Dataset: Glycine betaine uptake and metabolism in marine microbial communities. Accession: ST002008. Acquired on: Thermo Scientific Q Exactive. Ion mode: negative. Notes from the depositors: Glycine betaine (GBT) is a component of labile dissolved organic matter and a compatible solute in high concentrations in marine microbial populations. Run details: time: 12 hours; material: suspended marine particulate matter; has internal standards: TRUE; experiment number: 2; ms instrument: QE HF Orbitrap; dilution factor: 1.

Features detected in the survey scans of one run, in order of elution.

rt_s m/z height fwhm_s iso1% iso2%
361 60.8696 7.8e5 14 - -
362 61.0165 6.6e5 8 - -
362 188.9388 1.9e5 25 - -
363 281.2491 9.9e4 12 - -
364 129.0911 1.8e5 85 - -
365 114.9351 6.1e5 5 - -
365 76.9688 3.4e5 122 - -
365 239.1400 1.4e5 11 - -
366 123.9010 1.6e5 38 - -
366 560.8761 1.5e5 18 - -
366 96.9762 1.3e5 12 - -
366 87.0076 1.0e5 4 - -
366 117.0183 1.0e5 7 - -
367 281.9978 1.4e5 11 - -
368 60.9730 1.5e5 15 - -
368 112.9981 1.3e5 6 - -
369 95.9790 1.9e5 153 - -
369 243.0624 1.7e5 12 - -
369 137.9395 1.1e5 18 - -
370 63.9995 1.7e5 5 - -
371 60.9567 3.4e5 48 - -
371 213.0731 1.6e5 12 - -
371 61.0109 1.4e5 8 - -
371 100.0393 1.1e5 20 - -
371 294.1794 8.7e4 6 - -
372 111.0553 3.3e5 7 - -
372 110.0348 2.2e5 4 - -
372 228.0574 1.8e5 18 - -
372 97.0396 1.5e5 4 - -
372 100.0029 9.9e4 11 - -
375 87.0076 1.1e5 12 - -
375 141.0005 9.1e4 13 - -
376 114.9351 5.3e5 6 - -
376 293.1762 3.4e5 141 - -
376 156.1022 2.9e5 22 - -
377 122.9665 1.4e5 18 - -
378 80.0105 1.8e5 12 - -
378 88.0027 1.5e5 17 - -
378 74.0235 1.2e5 10 - -
379 107.0240 2.2e5 7 - -
379 216.0250 1.5e5 17 - -
379 154.0865 1.5e5 29 - -
380 60.9781 2.3e5 16 - -
381 227.2015 2.1e5 22 - -
382 145.0510 8.4e5 5 - -
382 131.0353 8.3e5 5 - -
382 120.0557 7.2e5 6 - -
382 130.0401 6.4e5 6 - -
382 105.0447 5.8e5 6 - -
382 133.0510 5.5e5 5 - -
382 121.0509 5.3e5 6 - -
382 339.9044 5.1e5 243 - -
382 186.0781 4.4e5 8 - -
382 118.0400 4.3e5 15 - -
382 159.0668 4.3e5 5 - -
382 163.0616 3.7e5 5 - -
382 173.0825 3.1e5 6 - -
382 162.0665 2.9e5 8 - -
382 172.0622 2.7e5 8 - -
382 213.0891 2.2e5 8 - -
382 189.0776 1.8e5 6 - -
382 135.0666 1.7e5 10 - -
382 311.1690 1.5e5 27 - -
383 125.0346 7.6e4 6 - -
384 164.0709 1.2e5 12 - -
386 61.9985 1.9e5 22 - -
386 92.0494 1.5e5 10 - -
386 122.9665 1.2e5 5 - -
387 61.0022 5.4e5 5 - -
387 92.0242 3.8e5 16 - -
387 188.9389 1.6e5 10 - -
387 325.1845 1.1e5 23 - -
388 61.0165 6.3e5 7 - -
388 61.0173 5.2e5 11 - -
389 189.0773 9.4e4 5 - -
390 126.9970 3.3e5 7 - -
390 281.2488 9.5e4 11 - -
391 114.9351 6.0e5 17 - -
391 60.9789 2.7e5 8 - -
391 170.1179 1.9e5 25 - -
391 114.0185 1.8e5 16 - -
392 213.0730 1.4e5 7 - -
393 95.9790 1.6e5 99 - -
393 90.9702 1.4e5 19 - -
394 193.0501 2.5e5 50 - -
394 101.0233 8.5e4 7 - -
396 60.8696 7.1e5 6 - -
396 188.9389 1.3e5 34 - -
397 171.0668 3.8e5 4 - -
397 131.0354 3.3e5 9 - -
397 177.0775 1.7e5 12 - -
397 115.0390 1.4e5 10 - -
397 228.9317 1.4e5 36 - -
397 61.0368 1.3e5 13 - -
397 560.8761 1.1e5 7 - -
397 146.0239 7.7e4 7 - -
398 117.9276 1.2e5 39 - -
399 63.9994 1.7e5 15 - -
399 128.0344 1.1e5 10 - -
400 114.9351 4.6e5 6 - -
